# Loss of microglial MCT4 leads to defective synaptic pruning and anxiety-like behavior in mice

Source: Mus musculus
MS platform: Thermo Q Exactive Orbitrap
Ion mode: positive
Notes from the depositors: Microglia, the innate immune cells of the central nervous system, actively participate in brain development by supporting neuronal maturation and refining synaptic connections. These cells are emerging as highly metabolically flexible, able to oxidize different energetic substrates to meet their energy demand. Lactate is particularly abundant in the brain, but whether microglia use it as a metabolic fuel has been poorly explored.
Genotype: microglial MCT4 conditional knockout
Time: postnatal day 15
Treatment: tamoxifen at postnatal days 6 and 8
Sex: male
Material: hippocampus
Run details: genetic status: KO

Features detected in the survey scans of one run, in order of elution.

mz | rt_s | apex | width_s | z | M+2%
119.523 | 229 | 6.1e5 | 5 | - | -
174.002 | 229 | 5.5e5 | 3 | - | -
385.754 | 229 | 5.5e5 | 3 | 2 | -
336.910 | 229 | 4.9e5 | 3 | - | -
103.037 | 229 | 4.8e5 | 5 | - | -
310.162 | 229 | 4.7e5 | 3 | - | -
296.146 | 229 | 4.6e5 | 5 | - | -
313.929 | 229 | 3.4e5 | 4 | - | -
123.550 | 229 | 3.2e5 | 5 | - | -
89.001 | 229 | 2.5e5 | 4 | - | -
234.459 | 229 | 2.4e5 | 4 | - | -
94.502 | 229 | 2.3e5 | 1 | - | -
117.028 | 229 | 2.2e5 | 3 | - | -
398.762 | 229 | 2.0e5 | 4 | - | -
225.454 | 229 | 2.0e5 | 4 | - | -
99.514 | 229 | 1.5e5 | 3 | - | -
221.994 | 229 | 1.3e5 | 4 | - | -
92.503 | 229 | 1.5e5 | 6 | - | -
116.015 | 230 | 6.2e5 | 3 | - | -
72.937 | 230 | 6.1e5 | 2 | - | -
154.999 | 230 | 6.1e5 | 5 | - | -
299.633 | 230 | 4.6e5 | 3 | 2 | -
189.490 | 230 | 3.4e5 | 4 | - | -
117.960 | 230 | 2.9e5 | 5 | - | -
133.993 | 230 | 2.8e5 | 8 | - | -
275.938 | 230 | 2.8e5 | 6 | - | -
478.329 | 230 | 2.8e5 | 3 | - | -
114.519 | 230 | 2.7e5 | 2 | - | -
394.743 | 230 | 2.6e5 | 4 | - | -
392.259 | 230 | 2.5e5 | 3 | - | -
102.509 | 230 | 2.5e5 | 4 | - | -
196.007 | 230 | 2.3e5 | 2 | - | -
103.532 | 230 | 2.1e5 | 5 | - | -
544.340 | 230 | 2.0e5 | 2 | - | -
95.060 | 230 | 2.0e5 | 11 | - | -
277.860 | 230 | 2.0e5 | 3 | - | -
89.002 | 230 | 1.9e5 | 6 | - | -
524.371 | 230 | 1.8e5 | 3 | - | -
184.013 | 230 | 1.7e5 | 3 | - | -
125.972 | 230 | 1.5e5 | 6 | - | -
112.955 | 230 | 1.5e5 | 7 | - | -
195.025 | 230 | 1.4e5 | 7 | - | -
104.107 | 230 | 1.2e5 | 5 | - | -
212.032 | 230 | 1.1e5 | 6 | - | -
165.983 | 230 | 6.2e5 | 7 | - | -
170.961 | 230 | 5.7e5 | 3 | - | -
175.492 | 230 | 5.7e5 | 4 | - | -
166.991 | 230 | 5.6e5 | 6 | - | -
115.964 | 230 | 5.4e5 | 9 | - | -
247.943 | 230 | 5.2e5 | 6 | - | -
124.956 | 230 | 5.0e5 | 7 | - | -
192.976 | 230 | 4.9e5 | 4 | - | -
163.491 | 230 | 4.9e5 | 4 | - | -
131.930 | 230 | 4.8e5 | 3 | - | -
211.988 | 230 | 4.8e5 | 5 | - | -
140.951 | 230 | 4.8e5 | 7 | - | -
150.996 | 230 | 4.4e5 | 15 | - | -
185.023 | 230 | 4.4e5 | 8 | - | -
200.013 | 230 | 4.2e5 | 7 | - | -
193.504 | 230 | 4.0e5 | 2 | - | -
155.001 | 230 | 3.6e5 | 5 | - | -
316.891 | 230 | 3.5e5 | 4 | - | -
217.979 | 230 | 3.4e5 | 3 | - | -
113.959 | 230 | 3.4e5 | 2 | - | -
192.022 | 230 | 3.2e5 | 5 | - | -
194.975 | 230 | 3.2e5 | 6 | - | -
162.984 | 230 | 2.6e5 | 3 | - | -
101.984 | 230 | 2.5e5 | 6 | - | -
131.553 | 230 | 2.5e5 | 9 | - | -
140.015 | 230 | 2.3e5 | 5 | - | -
137.038 | 230 | 2.2e5 | 3 | - | -
131.022 | 230 | 2.2e5 | 6 | - | -
111.537 | 230 | 2.1e5 | 5 | - | -
119.014 | 230 | 2.0e5 | 9 | - | -
173.956 | 230 | 1.8e5 | 3 | - | -
193.007 | 230 | 1.5e5 | 3 | - | -
395.795 | 230 | 1.5e5 | 2 | - | -
191.015 | 230 | 1.5e5 | 3 | - | -
255.944 | 230 | 1.4e5 | 6 | - | -
164.981 | 230 | 1.4e5 | 4 | - | -
341.924 | 230 | 3.3e5 | 5 | - | -
160.984 | 230 | 3.3e5 | 5 | - | -
161.495 | 230 | 3.0e5 | 4 | - | -
291.647 | 230 | 2.7e5 | 3 | - | -
93.504 | 230 | 2.5e5 | 4 | - | -
117.028 | 230 | 2.3e5 | 2 | - | -
296.971 | 230 | 2.0e5 | 6 | - | -
126.990 | 230 | 1.8e5 | 2 | - | -
166.004 | 230 | 1.8e5 | 4 | - | -
133.972 | 230 | 1.7e5 | 4 | - | -
176.996 | 230 | 1.7e5 | 4 | - | -
207.501 | 230 | 1.2e5 | 3 | - | -
166.983 | 230 | 1.0e5 | 3 | - | -
102.029 | 230 | 5.1e5 | 1 | - | -
125.530 | 230 | 2.0e5 | 7 | - | -
98.995 | 230 | 1.6e5 | 9 | - | -
310.855 | 230 | 1.5e5 | 4 | - | -
133.927 | 230 | 1.4e5 | 3 | - | -
173.957 | 231 | 1.3e5 | 3 | - | -
123.547 | 231 | 1.1e5 | 2 | - | -
175.954 | 231 | 1.0e5 | 4 | - | -
91.505 | 231 | 6.2e5 | 3 | - | -
102.030 | 231 | 5.5e5 | 2 | - | -
72.937 | 231 | 3.7e5 | 2 | - | -
193.989 | 231 | 2.0e5 | 10 | - | -
174.957 | 231 | 1.9e5 | 6 | - | -
148.061 | 231 | 1.7e5 | 6 | - | -
304.911 | 231 | 1.6e5 | 7 | - | -
496.340 | 231 | 1.4e5 | 3 | - | -
173.030 | 231 | 5.8e5 | 10 | - | -
168.999 | 231 | 3.4e5 | 5 | - | -
81.045 | 231 | 3.4e5 | 8 | - | -
237.020 | 231 | 2.6e5 | 5 | - | -
311.633 | 231 | 2.4e5 | 1 | - | -
113.036 | 231 | 2.2e5 | 2 | - | -
200.033 | 231 | 1.9e5 | 10 | - | -
176.953 | 231 | 1.8e5 | 4 | - | -
113.960 | 231 | 1.7e5 | 6 | - | -
82.019 | 231 | 1.6e5 | 9 | - | -
282.910 | 231 | 1.6e5 | 5 | - | -
127.045 | 231 | 1.4e5 | 4 | - | -
80.050 | 231 | 1.4e5 | 3 | - | -
106.046 | 231 | 1.3e5 | 3 | - | -
115.522 | 231 | 1.1e5 | 5 | - | -
106.029 | 232 | 2.2e5 | 9 | - | -
218.979 | 232 | 8.8e4 | 3 | - | -
132.004 | 232 | 1.1e5 | 5 | - | -
150.506 | 232 | 1.1e5 | 3 | - | -
308.091 | 232 | 9.8e4 | 3 | - | -
165.991 | 232 | 8.8e4 | 2 | - | -
130.050 | 232 | 8.2e4 | 3 | - | -
171.518 | 232 | 7.9e4 | 5 | - | -
201.991 | 232 | 7.4e4 | 2 | - | -
159.989 | 233 | 9.9e4 | 9 | - | -
89.003 | 233 | 7.7e4 | 4 | - | -
112.520 | 233 | 4.9e5 | 2 | - | -
139.023 | 233 | 1.8e5 | 3 | - | -
179.991 | 233 | 9.8e4 | 11 | - | -
73.532 | 233 | 1.5e5 | 6 | - | -
315.941 | 233 | 1.4e5 | 2 | - | -
468.308 | 233 | 1.3e5 | 2 | - | -
325.920 | 233 | 1.2e5 | 13 | - | -
112.023 | 233 | 7.3e4 | 2 | - | -
400.034 | 233 | 7.0e4 | 4 | - | -
94.547 | 234 | 1.4e5 | 2 | - | -
196.994 | 234 | 1.4e5 | 3 | - | -
124.041 | 234 | 9.6e4 | 3 | - | -
105.045 | 234 | 6.9e4 | 4 | - | -
82.998 | 234 | 6.4e4 | 2 | - | -
82.022 | 234 | 4.9e5 | 2 | - | -
183.986 | 234 | 2.4e5 | 8 | - | -
103.034 | 234 | 1.1e5 | 5 | - | -
145.035 | 234 | 5.7e5 | 19 | - | -
151.005 | 234 | 4.3e5 | 10 | - | -
130.492 | 234 | 1.6e5 | 4 | - | -
300.528 | 234 | 1.2e5 | 4 | - | -
125.038 | 234 | 1.1e5 | 4 | - | -
102.042 | 234 | 1.0e5 | 2 | - | -
155.007 | 234 | 8.6e4 | 1 | - | -
69.495 | 235 | 8.5e4 | 2 | - | -
133.033 | 235 | 1.4e5 | 4 | - | -
113.960 | 236 | 1.4e5 | 6 | - | -
107.518 | 236 | 1.1e5 | 4 | - | -
172.038 | 236 | 1.0e5 | 12 | - | -
91.505 | 236 | 4.6e5 | 2 | - | -
139.023 | 236 | 1.4e5 | 9 | - | -
110.033 | 236 | 1.0e5 | 4 | - | -
159.987 | 236 | 6.3e4 | 2 | - | -
100.957 | 236 | 5.0e4 | 3 | - | -
116.107 | 236 | 9.6e4 | 9 | - | -
110.526 | 236 | 8.5e4 | 2 | - | -
84.067 | 237 | 1.0e5 | 9 | - | -
124.041 | 237 | 6.6e4 | 4 | - | -
194.118 | 237 | 2.2e5 | 11 | - | -
125.038 | 237 | 1.3e5 | 8 | - | -
127.972 | 237 | 5.1e4 | 4 | - | -
88.039 | 237 | 8.2e4 | 4 | - | -
130.050 | 237 | 6.4e4 | 13 | - | -
133.033 | 238 | 1.2e5 | 7 | - | -
183.982 | 238 | 9.0e4 | 7 | - | -
156.508 | 238 | 9.6e4 | 9 | - | -
98.016 | 238 | 7.7e4 | 8 | - | -
231.971 | 238 | 7.4e4 | 10 | - | -
199.001 | 238 | 5.0e4 | 3 | - | -
154.985 | 238 | 4.8e5 | 9 | - | -
82.022 | 238 | 4.1e5 | 14 | - | -
159.006 | 238 | 1.2e5 | 15 | - | -
128.071 | 238 | 6.9e4 | 6 | - | -
115.964 | 239 | 4.1e5 | 2 | - | -
91.505 | 239 | 3.1e5 | 2 | - | -
72.937 | 239 | 3.1e5 | 7 | - | -
207.985 | 239 | 2.9e5 | 11 | - | -
139.012 | 239 | 1.3e5 | 5 | - | -
243.017 | 239 | 1.1e5 | 2 | - | -
113.960 | 239 | 1.1e5 | 5 | - | -
221.017 | 239 | 9.1e4 | 9 | - | -
310.947 | 239 | 5.9e4 | 3 | - | -
68.991 | 239 | 5.8e4 | 5 | - | -
112.520 | 239 | 3.6e5 | 5 | - | -
102.031 | 239 | 3.3e5 | 8 | - | -
154.999 | 239 | 2.0e5 | 13 | - | -
99.514 | 239 | 1.0e5 | 5 | - | -
161.050 | 239 | 8.8e4 | 14 | - | -
85.067 | 239 | 8.7e4 | 4 | - | -
157.994 | 240 | 1.0e5 | 7 | - | -
89.002 | 240 | 7.2e4 | 8 | - | -
114.961 | 240 | 7.1e4 | 4 | - | -
112.021 | 240 | 3.4e5 | 7 | - | -
102.030 | 240 | 2.5e5 | 4 | - | -
96.961 | 240 | 2.5e5 | 3 | - | -
186.131 | 240 | 5.1e4 | 4 | - | -
115.964 | 240 | 4.3e5 | 4 | - | -
83.517 | 241 | 1.7e5 | 2 | - | -
126.537 | 241 | 1.0e5 | 6 | - | -
109.026 | 241 | 6.2e4 | 2 | - | -
212.012 | 241 | 3.3e5 | 12 | - | -
132.035 | 241 | 2.1e5 | 5 | - | -
182.977 | 241 | 1.5e5 | 7 | - | -
119.037 | 241 | 1.5e5 | 12 | - | -
294.000 | 241 | 1.5e5 | 11 | - | -
139.012 | 241 | 1.1e5 | 9 | - | -
291.998 | 241 | 1.0e5 | 8 | - | -
140.068 | 241 | 1.0e5 | 8 | - | -
142.027 | 241 | 9.7e4 | 13 | - | -
247.965 | 241 | 7.8e4 | 10 | - | -
136.062 | 241 | 6.5e4 | 2 | - | -
117.027 | 241 | 5.6e4 | 2 | - | -
188.979 | 241 | 4.7e4 | 3 | - | -
292.999 | 241 | 8.4e4 | 6 | - | -
173.956 | 241 | 6.2e4 | 5 | - | -
112.037 | 241 | 4.7e4 | 6 | - | -
170.981 | 242 | 7.0e4 | 3 | - | -
100.033 | 242 | 6.6e4 | 3 | - | -
132.004 | 242 | 5.0e4 | 6 | - | -
111.522 | 242 | 6.0e5 | 8 | - | -
186.118 | 242 | 8.8e4 | 14 | - | -
107.517 | 242 | 7.9e4 | 3 | - | -
173.079 | 242 | 7.5e4 | 17 | - | -
310.947 | 242 | 4.8e4 | 3 | - | -
214.971 | 243 | 4.8e4 | 3 | - | -
138.495 | 243 | 4.6e5 | 13 | - | -
91.006 | 243 | 3.1e5 | 8 | - | -
90.007 | 243 | 2.9e5 | 7 | - | -
113.518 | 243 | 1.4e5 | 2 | - | -
275.960 | 243 | 1.4e5 | 19 | - | -
348.071 | 243 | 1.1e5 | 14 | - | -
124.059 | 243 | 9.5e4 | 17 | - | -
242.023 | 243 | 6.9e4 | 3 | - | -
132.048 | 243 | 5.4e4 | 3 | - | -
298.878 | 243 | 5.3e4 | 4 | - | -
70.013 | 244 | 3.5e5 | 4 | - | -
119.523 | 244 | 1.6e5 | 2 | - | -
182.977 | 244 | 1.4e5 | 4 | - | -
110.032 | 244 | 1.3e5 | 3 | - | -
139.024 | 244 | 9.9e4 | 4 | - | -
124.041 | 244 | 8.4e4 | 11 | - | -
167.006 | 244 | 7.8e4 | 3 | - | -
242.983 | 244 | 7.2e4 | 15 | - | -
136.112 | 244 | 5.3e4 | 2 | - | -
73.065 | 244 | 5.0e4 | 3 | - | -
313.947 | 244 | 4.4e4 | 4 | - | -
98.515 | 244 | 7.1e4 | 2 | - | -
198.011 | 244 | 5.9e4 | 4 | - | -
536.165 | 244 | 4.8e4 | 2 | - | -
80.988 | 244 | 4.5e4 | 3 | - | -
120.015 | 244 | 3.7e4 | 3 | - | -
110.017 | 245 | 6.1e5 | 4 | - | -
131.023 | 245 | 7.0e4 | 4 | - | -
176.499 | 245 | 6.8e4 | 10 | - | -
102.030 | 245 | 3.5e5 | 6 | - | -
113.960 | 245 | 1.1e5 | 12 | - | -
188.458 | 245 | 7.4e4 | 18 | - | -
147.984 | 245 | 6.4e4 | 15 | - | -
129.951 | 245 | 6.1e4 | 17 | - | -
127.972 | 245 | 4.9e4 | 3 | - | -
184.990 | 245 | 4.2e4 | 2 | - | -
140.011 | 245 | 3.7e5 | 19 | - | -
70.013 | 245 | 3.4e5 | 2 | - | -
170.981 | 245 | 1.1e5 | 3 | - | -
105.954 | 245 | 5.6e4 | 7 | - | -
120.045 | 245 | 3.8e4 | 3 | - | -
155.003 | 246 | 6.4e4 | 4 | - | -
85.067 | 246 | 5.8e4 | 3 | - | -
169.002 | 246 | 4.7e4 | 2 | - | -
197.013 | 246 | 3.8e4 | 3 | - | -
143.959 | 246 | 3.7e4 | 2 | - | -
191.978 | 246 | 7.2e4 | 16 | - | -
110.017 | 246 | 4.2e5 | 3 | - | -
241.998 | 247 | 8.0e4 | 11 | - | -
186.987 | 247 | 3.9e4 | 4 | - | -
82.019 | 247 | 9.2e4 | 9 | - | -
110.034 | 247 | 5.5e4 | 7 | - | -
95.086 | 247 | 4.9e4 | 4 | - | -
115.964 | 247 | 3.5e5 | 3 | - | -
96.961 | 247 | 3.2e5 | 6 | - | -
162.998 | 247 | 2.7e5 | 15 | - | -
307.083 | 247 | 4.7e4 | 10 | - | -
214.004 | 248 | 3.9e5 | 14 | - | -
72.937 | 248 | 2.6e5 | 4 | - | -
299.913 | 248 | 1.9e5 | 9 | - | -
139.999 | 248 | 9.1e4 | 5 | - | -
183.982 | 248 | 7.0e4 | 10 | - | -
251.959 | 248 | 5.8e4 | 10 | - | -
132.048 | 248 | 5.7e4 | 8 | - | -
243.017 | 248 | 4.5e4 | 5 | - | -
200.985 | 248 | 5.5e4 | 15 | - | -
199.001 | 248 | 5.0e4 | 2 | - | -
189.959 | 248 | 4.4e4 | 2 | - | -
112.987 | 248 | 3.4e4 | 4 | - | -
197.993 | 248 | 4.2e5 | 12 | - | -
126.956 | 248 | 1.6e5 | 16 | - | -
183.986 | 248 | 1.5e5 | 8 | - | -
209.970 | 248 | 1.3e5 | 12 | - | -
225.987 | 248 | 9.9e4 | 17 | - | -
126.537 | 248 | 7.5e4 | 11 | - | -
279.954 | 248 | 7.4e4 | 10 | - | -
103.034 | 248 | 5.5e4 | 7 | - | -
114.517 | 248 | 4.8e4 | 7 | - | -
111.541 | 249 | 5.3e5 | 10 | - | -
190.993 | 249 | 2.1e5 | 15 | - | -
199.992 | 249 | 2.1e5 | 12 | - | -
169.998 | 249 | 1.9e5 | 12 | - | -
217.999 | 249 | 1.8e5 | 6 | - | -
138.991 | 249 | 1.8e5 | 13 | - | -
111.023 | 249 | 1.8e5 | 7 | - | -
168.484 | 249 | 1.8e5 | 9 | - | -
147.971 | 249 | 1.7e5 | 9 | - | -
204.967 | 249 | 1.5e5 | 27 | - | -
189.980 | 249 | 1.5e5 | 12 | - | -
184.961 | 249 | 1.4e5 | 12 | - | -
182.977 | 249 | 1.2e5 | 2 | - | -
316.914 | 249 | 9.8e4 | 8 | - | -
232.961 | 249 | 9.5e4 | 5 | - | -
109.989 | 249 | 8.6e4 | 7 | - | -
167.006 | 249 | 7.0e4 | 12 | - | -
192.056 | 249 | 6.5e4 | 10 | - | -
123.545 | 249 | 6.4e4 | 2 | - | -
236.957 | 249 | 6.4e4 | 15 | - | -
69.994 | 249 | 6.1e4 | 4 | - | -
153.033 | 249 | 5.9e4 | 5 | - | -
275.889 | 249 | 5.5e4 | 7 | - | -
127.023 | 249 | 5.2e4 | 5 | - | -
181.029 | 249 | 5.0e4 | 10 | - | -
173.957 | 249 | 4.9e4 | 11 | - | -
201.972 | 249 | 4.9e4 | 3 | - | -
129.536 | 249 | 4.6e4 | 3 | - | -
99.081 | 249 | 4.5e4 | 3 | - | -
115.016 | 249 | 4.3e4 | 3 | - | -
236.939 | 250 | 5.0e5 | 23 | - | -
277.965 | 250 | 3.9e5 | 10 | - | -
288.920 | 250 | 2.0e5 | 11 | - | -
249.970 | 250 | 1.7e5 | 13 | - | -
238.928 | 250 | 1.6e5 | 26 | - | -
159.965 | 250 | 1.2e5 | 16 | - | -
260.924 | 250 | 1.2e5 | 11 | - | -
170.981 | 250 | 1.1e5 | 10 | - | -
260.011 | 250 | 1.1e5 | 9 | - | -
117.935 | 250 | 8.5e4 | 17 | - | -
112.956 | 250 | 7.5e4 | 7 | - | -
211.968 | 250 | 7.1e4 | 12 | - | -
404.816 | 250 | 6.1e4 | 3 | - | -
199.997 | 250 | 5.6e4 | 3 | - | -
253.910 | 250 | 5.3e4 | 15 | - | -
160.966 | 250 | 4.2e4 | 10 | - | -
70.013 | 250 | 4.0e5 | 5 | - | -
115.964 | 250 | 3.2e5 | 3 | - | -
141.051 | 250 | 4.8e4 | 17 | - | -
67.996 | 250 | 4.5e4 | 4 | - | -
89.011 | 250 | 4.4e4 | 2 | - | -
144.024 | 250 | 4.2e4 | 7 | - | -
170.469 | 250 | 6.2e4 | 8 | - | -
94.546 | 251 | 1.2e5 | 10 | - | -
109.989 | 251 | 7.6e4 | 7 | - | -
304.892 | 252 | 3.9e5 | 13 | - | -
72.937 | 252 | 2.0e5 | 2 | - | -
193.974 | 252 | 2.0e5 | 20 | - | -
215.983 | 252 | 1.0e5 | 7 | - | -
94.547 | 252 | 9.1e4 | 8 | - | -
140.962 | 252 | 4.6e4 | 3 | - | -
72.081 | 252 | 2.7e5 | 20 | - | -
127.967 | 252 | 2.5e5 | 14 | - | -
130.509 | 252 | 1.9e5 | 17 | - | -
182.977 | 252 | 1.2e5 | 5 | - | -
303.884 | 252 | 8.7e4 | 10 | - | -
302.897 | 252 | 5.5e4 | 13 | - | -
120.015 | 252 | 4.5e4 | 3 | - | -
148.954 | 252 | 4.5e4 | 4 | - | -
137.096 | 252 | 4.4e4 | 2 | - | -
82.014 | 252 | 4.3e4 | 3 | - | -
102.030 | 252 | 2.6e5 | 2 | - | -
303.058 | 252 | 9.8e4 | 12 | - | -
231.971 | 252 | 5.7e4 | 17 | - | -
190.004 | 252 | 5.6e4 | 9 | - | -
127.972 | 252 | 5.4e4 | 8 | - | -
318.908 | 252 | 4.9e4 | 5 | - | -
98.060 | 252 | 3.9e4 | 13 | - | -
122.964 | 252 | 3.8e4 | 3 | - | -
82.022 | 253 | 3.0e5 | 6 | - | -
110.009 | 253 | 6.2e4 | 4 | - | -
215.980 | 253 | 5.2e4 | 3 | - | -
